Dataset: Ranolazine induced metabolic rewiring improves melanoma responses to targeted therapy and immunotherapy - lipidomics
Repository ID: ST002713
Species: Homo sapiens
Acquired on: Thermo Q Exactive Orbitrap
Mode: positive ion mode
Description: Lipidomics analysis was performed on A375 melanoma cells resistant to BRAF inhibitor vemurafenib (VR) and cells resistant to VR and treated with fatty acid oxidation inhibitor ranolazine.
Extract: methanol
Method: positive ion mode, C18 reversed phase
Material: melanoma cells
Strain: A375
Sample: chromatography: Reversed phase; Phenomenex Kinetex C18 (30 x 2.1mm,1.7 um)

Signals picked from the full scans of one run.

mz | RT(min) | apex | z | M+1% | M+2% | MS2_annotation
865.5796 | 2.64 | 9.5e5 | 1 | 52 | - |
640.1949 | 2.64 | 7.1e5 | 1 | 54 | 43 |
664.5282 | 2.64 | 6.1e5 | 1 | 41 | - | PC O-28:0, C36H74NO7P [M+H]+
447.3470 | 2.64 | 5.5e5 | 1 | 31 | - |
655.5660 | 2.64 | 3.7e5 | 1 | 39 | - |
703.5748 | 2.66 | 3.2e7 | 1 | 44 | 11 |
756.5535 | 2.66 | 5.0e6 | 1 | 48 | - |
780.5531 | 2.66 | 4.5e6 | 1 | 48 | - |
814.6062 | 2.66 | 7.5e5 | 1 | 55 | - |
838.6058 | 2.66 | 6.8e5 | 1 | 59 | - |
840.5697 | 2.66 | 5.3e5 | 1 | 48 | - |
776.5879 | 2.66 | 4.8e5 | - | - | - |
706.5378 | 2.68 | 4.2e7 | 1 | 42 | 11 | C38H77NO8P+
764.5908 | 2.68 | 5.9e6 | 1 | 46 | - |
744.5534 | 2.68 | 3.6e6 | 1 | 46 | - | C41H79NO8P+
823.6525 | 2.68 | 1.1e6 | 1 | 44 | - |
728.5214 | 2.68 | 7.1e5 | 1 | 47 | - |
788.5907 | 2.68 | 6.6e5 | 1 | 43 | - |
837.6678 | 2.68 | 5.1e5 | 1 | 51 | - |
802.6057 | 2.68 | 4.9e5 | 1 | 42 | - |
631.5660 | 2.68 | 4.9e5 | 1 | 48 | - |
737.5014 | 2.68 | 3.9e5 | - | - | - |
816.5726 | 2.68 | 3.5e5 | 1 | 59 | - |
729.5904 | 2.71 | 2.6e6 | 1 | 51 | - |
849.6685 | 2.71 | 1.8e6 | 1 | 58 | - |
1438.0833 | 2.71 | 1.2e6 | 1 | 90 | 45 |
738.5062 | 2.71 | 6.3e5 | 1 | 39 | - |
445.1199 | 2.71 | 5.6e5 | 1 | 24 | 19 |
1237.8144 | 2.71 | 4.0e5 | 1 | 67 | - |
732.5533 | 2.73 | 1.2e8 | 1 | 44 | - |
790.6063 | 2.73 | 1.7e7 | 1 | 49 | - |
806.5688 | 2.73 | 1.6e7 | 1 | 51 | - |
1464.0996 | 2.73 | 3.6e6 | 1 | 83 | - |
864.6220 | 2.73 | 2.3e6 | 1 | 54 | - |
754.5361 | 2.73 | 2.1e6 | 1 | 47 | - |
770.5688 | 2.73 | 1.7e6 | 1 | 53 | - |
863.6840 | 2.73 | 1.0e6 | - | - | - |
1263.8300 | 2.73 | 6.4e5 | 1 | 71 | - |
462.1464 | 2.73 | 6.0e5 | 1 | 46 | - |
764.5580 | 2.73 | 4.6e5 | - | - | - |
758.5689 | 2.75 | 9.0e7 | 1 | 47 | - | PC 34:2, C42H80NO8P [M+H]+
782.5688 | 2.75 | 2.0e7 | 1 | 51 | - |
816.6219 | 2.75 | 1.3e7 | 1 | 50 | - |
832.5843 | 2.75 | 1.0e7 | 1 | 54 | - |
720.5536 | 2.75 | 6.5e6 | 1 | 46 | 11 | PC 31:0, C39H78NO8P [M+H]+
840.6215 | 2.75 | 3.3e6 | 1 | 46 | - |
1490.1155 | 2.75 | 2.7e6 | 1 | 97 | - |
690.5068 | 2.75 | 2.1e6 | 1 | 40 | - |
761.5784 | 2.75 | 2.0e6 | - | - | - |
890.6370 | 2.75 | 1.6e6 | 1 | 57 | - |
700.5723 | 2.75 | 1.3e6 | 1 | 45 | - | HexCer 34:1;O2, C40H77NO8 [M+H]+
875.6843 | 2.75 | 1.2e6 | 1 | 47 | - |
717.5907 | 2.75 | 8.8e5 | - | - | - |
778.6063 | 2.75 | 8.6e5 | 1 | 55 | - |
682.5612 | 2.75 | 3.7e5 | - | - | - |
808.5837 | 2.77 | 1.9e7 | 1 | 49 | - |
692.5584 | 2.77 | 3.6e6 | 1 | 44 | 10 | PC O-30:0, C38H78NO7P [M+H]+
866.6368 | 2.77 | 2.8e6 | 1 | 54 | - |
764.5219 | 2.77 | 2.3e6 | 1 | 53 | - | C41H76NNaO8P+
690.5429 | 2.77 | 2.0e6 | 1 | 44 | - |
889.6999 | 2.77 | 6.1e5 | 1 | 52 | - |
830.5675 | 2.77 | 5.2e5 | 1 | 47 | - | PC 40:8, C48H80NO8P [M+H]+
784.5839 | 2.79 | 2.6e7 | 1 | 51 | - |
746.5689 | 2.79 | 2.4e7 | 1 | 47 | - |
716.5224 | 2.79 | 4.8e6 | 1 | 42 | - | C39H75NO8P+
842.6370 | 2.79 | 3.8e6 | 1 | 55 | - |
804.6218 | 2.79 | 3.4e6 | 1 | 48 | 13 |
722.5118 | 2.79 | 2.9e6 | 1 | 42 | - | C41H73NO7P+
740.5224 | 2.79 | 2.6e6 | 1 | 47 | - |
716.5584 | 2.79 | 2.6e6 | 1 | 44 | - |
790.5362 | 2.79 | 1.6e6 | 1 | 54 | - |
892.6515 | 2.79 | 9.5e5 | 1 | 48 | - |
820.5844 | 2.79 | 6.1e5 | 1 | 56 | - |
1468.9236 | 2.79 | 5.9e5 | 1 | 73 | - |
714.2132 | 2.79 | 5.6e5 | 1 | 58 | - |
901.6990 | 2.79 | 5.2e5 | - | - | - |
864.6859 | 2.79 | 4.9e5 | 1 | 72 | - |
734.5679 | 2.81 | 4.5e7 | 1 | 43 | 11 |
772.5843 | 2.81 | 1.5e7 | 1 | 51 | - | C43H83NO8P+
731.6058 | 2.81 | 7.1e6 | 1 | 45 | 11 |
766.5373 | 2.81 | 6.1e6 | 1 | 45 | - | C43H77NO8P+
792.6209 | 2.81 | 4.4e6 | 1 | 44 | - |
742.5371 | 2.81 | 3.8e6 | 1 | 42 | - | C41H77NO8P+
792.5887 | 2.81 | 3.1e6 | 1 | 55 | - |
830.6372 | 2.81 | 2.1e6 | 1 | 53 | - |
766.5734 | 2.81 | 2.1e6 | 1 | 51 | - | PC O-36:5, C44H80NO7P [M+H]+
1265.8447 | 2.81 | 1.1e6 | 1 | 72 | 24 |
742.5736 | 2.81 | 1.1e6 | 1 | 45 | - |
776.6265 | 2.81 | 7.8e5 | - | - | - |
851.6824 | 2.81 | 6.2e5 | - | - | - |
1468.1241 | 2.81 | 6.0e5 | - | - | - |
748.5277 | 2.83 | 8.2e6 | 1 | 47 | - |
768.5888 | 2.83 | 4.0e6 | 1 | 48 | - |
1492.1301 | 2.83 | 1.9e6 | 1 | 90 | - |
674.5120 | 2.83 | 9.2e5 | - | - | - |
706.5726 | 2.83 | 7.4e5 | 1 | 48 | 13 |
822.5986 | 2.83 | 5.2e5 | 1 | 57 | - | C45H86NNaO8P+
760.5842 | 2.85 | 2.4e8 | 1 | 47 | - | PC 34:1, C42H82NO8P [M+H]+
724.5271 | 2.85 | 1.4e7 | 1 | 44 | - |
818.6373 | 2.85 | 1.4e7 | 1 | 51 | - |
794.6040 | 2.85 | 3.0e6 | - | - | - | PC O-38:5, C46H84NO7P [M+H]+
774.5424 | 2.85 | 1.6e6 | 1 | 48 | - | C45H77NO7P+
877.6997 | 2.85 | 1.5e6 | 1 | 57 | 16 |
798.5982 | 2.85 | 1.4e6 | 1 | 47 | - |
1484.1032 | 2.85 | 1.0e6 | 1 | 88 | - |
891.7141 | 2.85 | 8.6e5 | 1 | 57 | - |
798.5400 | 2.85 | 4.3e5 | - | - | - |
190.1436 | 2.85 | 3.7e5 | - | - | - |
786.5996 | 2.87 | 1.5e8 | 1 | 49 | - |
718.5377 | 2.87 | 2.0e7 | 1 | 44 | - |
750.5426 | 2.87 | 1.2e7 | 1 | 46 | - |
844.6529 | 2.87 | 8.3e6 | 1 | 52 | - |
834.5991 | 2.87 | 6.4e6 | 1 | 54 | - | PC 40:6, C48H84NO8P [M+H]+
749.5859 | 2.87 | 2.6e6 | 1 | 17 | - |
536.1653 | 2.87 | 2.0e6 | 1 | 49 | 32 |
732.5869 | 2.87 | 1.5e6 | 1 | 39 | - |
700.5278 | 2.87 | 1.4e6 | 1 | 45 | - |
728.6035 | 2.87 | 1.3e6 | - | - | - |
577.5180 | 2.87 | 1.1e6 | 1 | 34 | - |
903.7159 | 2.87 | 8.5e5 | 1 | 62 | - |
1478.1155 | 2.87 | 7.8e5 | 1 | 98 | 66 |
917.7324 | 2.87 | 5.6e5 | 1 | 67 | - |
846.6201 | 2.87 | 4.9e5 | 1 | 50 | 44 |
860.6157 | 2.87 | 4.3e5 | 1 | 72 | - |
787.6787 | 2.87 | 4.2e5 | - | - | - |
810.5993 | 2.89 | 1.3e7 | 1 | 53 | - | C46H84NO8P [M+H]+
792.5531 | 2.89 | 1.1e7 | 1 | 49 | - |
718.5737 | 2.89 | 9.5e6 | 1 | 44 | - | PC O-32:1, C40H80NO7P [M+H]+
836.6146 | 2.89 | 6.2e6 | 1 | 49 | - |
868.6502 | 2.89 | 9.3e5 | 1 | 49 | - |
862.6316 | 2.89 | 8.2e5 | 1 | 57 | - |
1488.0985 | 2.89 | 5.0e5 | - | - | - |
894.6669 | 2.89 | 4.2e5 | 1 | 65 | - |
788.2316 | 2.89 | 4.1e5 | - | - | - |
809.6468 | 2.89 | 3.6e5 | - | - | - |
744.5535 | 2.91 | 3.1e7 | 1 | 47 | - |
768.5534 | 2.91 | 2.4e7 | 1 | 48 | 18 |
774.5998 | 2.91 | 1.8e7 | 1 | 48 | 11 |
720.5890 | 2.91 | 1.1e7 | 1 | 43 | 12 | PC O-32:0, C40H82NO7P [M+H]+
744.5892 | 2.91 | 1.0e7 | 1 | 47 | - |
812.6141 | 2.91 | 8.6e6 | 1 | 48 | - | PC 38:3, C46H86NO8P [M+H]+
794.5669 | 2.91 | 8.2e6 | 1 | 53 | - |
520.5087 | 2.91 | 2.1e6 | 1 | 38 | - | Cer 34:1;O2, C34H67NO3 [M+H-H2O]+
538.5192 | 2.91 | 1.9e6 | 1 | 35 | - | Cer 34:1;O2, C34H67NO3 [M+H]+
726.5393 | 2.91 | 1.9e6 | 1 | 41 | - |
738.5421 | 2.91 | 1.5e6 | 1 | 41 | 28 |
832.6529 | 2.91 | 1.3e6 | 1 | 56 | - |
603.5335 | 2.91 | 1.2e6 | 1 | 42 | - |
627.5341 | 2.91 | 7.2e5 | - | - | - |
870.6677 | 2.91 | 6.8e5 | 1 | 41 | - |
824.6142 | 2.91 | 4.4e5 | 1 | 48 | - |
762.5932 | 2.93 | 3.5e7 | 1 | 33 | - |
746.6047 | 2.93 | 2.8e7 | 1 | 46 | - |
800.6154 | 2.93 | 5.4e6 | 1 | 51 | - | C45H87NO8P+
770.6044 | 2.93 | 2.6e6 | 1 | 51 | - |
795.6081 | 2.93 | 1.7e6 | - | - | - |
184.0733 | 2.93 | 1.7e6 | 1 | 6 | - | C5H15NO4P+
759.6361 | 2.93 | 1.7e6 | 1 | 72 | 30 |
804.6576 | 2.93 | 1.5e6 | - | - | - |
818.6044 | 2.93 | 1.1e6 | 1 | 59 | - |
354.2849 | 2.93 | 8.2e5 | 1 | 23 | - | C17H40NO6+
764.5579 | 2.93 | 7.7e5 | 1 | 43 | - |
676.5281 | 2.93 | 6.9e5 | - | - | - |
702.5428 | 2.96 | 1.2e7 | 1 | 46 | 11 |
776.5581 | 2.96 | 8.0e6 | 1 | 46 | - |
772.6209 | 2.96 | 4.9e6 | 1 | 47 | - |
785.6525 | 2.96 | 3.3e6 | 1 | 48 | - |
796.6201 | 2.96 | 3.2e6 | 1 | 46 | - |
820.6485 | 2.96 | 1.9e6 | 1 | 36 | - |
820.6190 | 2.96 | 1.5e6 | 1 | 72 | - |
734.6052 | 2.96 | 8.7e5 | 1 | 57 | - |
788.6145 | 2.98 | 1.0e8 | 1 | 47 | 12 | PC 36:1, C44H86NO8P [M+H]+
814.6309 | 2.98 | 1.3e7 | 1 | 50 | - |
752.5587 | 2.98 | 1.3e7 | 1 | 47 | 16 |
537.5355 | 2.98 | 7.2e6 | 1 | 36 | 7 |
846.6682 | 2.98 | 6.1e6 | 1 | 51 | 14 |
778.5735 | 2.98 | 6.1e6 | 1 | 49 | - |
811.6674 | 2.98 | 5.1e6 | 1 | 51 | - |
595.5885 | 2.98 | 3.3e6 | 1 | 43 | 8 |
728.5585 | 2.98 | 2.7e6 | 1 | 42 | - |
610.1841 | 2.98 | 2.0e6 | 1 | 58 | 42 |
838.6298 | 2.98 | 1.9e6 | 1 | 57 | - |
822.6345 | 2.98 | 1.3e6 | 1 | 45 | - | PC O-40:5, C48H88NO7P [M+H]+
905.7307 | 2.98 | 6.0e5 | 1 | 62 | - |
826.6320 | 2.98 | 4.7e5 | 1 | 49 | - | C47H89NO8P+
919.7475 | 2.98 | 4.4e5 | - | - | - |
624.6407 | 2.98 | 4.0e5 | 1 | 39 | - |
1498.1154 | 2.98 | 3.6e5 | 1 | 70 | - |
746.5691 | 3.00 | 5.0e7 | 1 | 45 | 13 |
796.5819 | 3.00 | 2.1e6 | 1 | 44 | - |
605.5497 | 3.00 | 2.1e6 | - | - | - |
872.6845 | 3.00 | 9.4e5 | 1 | 57 | - |
773.6537 | 3.00 | 8.3e5 | - | - | - |
864.6476 | 3.00 | 7.3e5 | 1 | 53 | - | PC 42:5, C50H90NO8P [M+H]+
777.6156 | 3.00 | 6.4e5 | - | - | - |
1134.7877 | 3.00 | 5.8e5 | 1 | 67 | - |
1491.1163 | 3.00 | 4.5e5 | - | - | - |
748.6181 | 3.02 | 4.1e6 | 1 | 38 | - |
799.6691 | 3.02 | 2.6e6 | 1 | 51 | - | SM 41:2;O2, C46H91N2O6P [M+H]+
802.6312 | 3.02 | 2.3e6 | 1 | 48 | - |
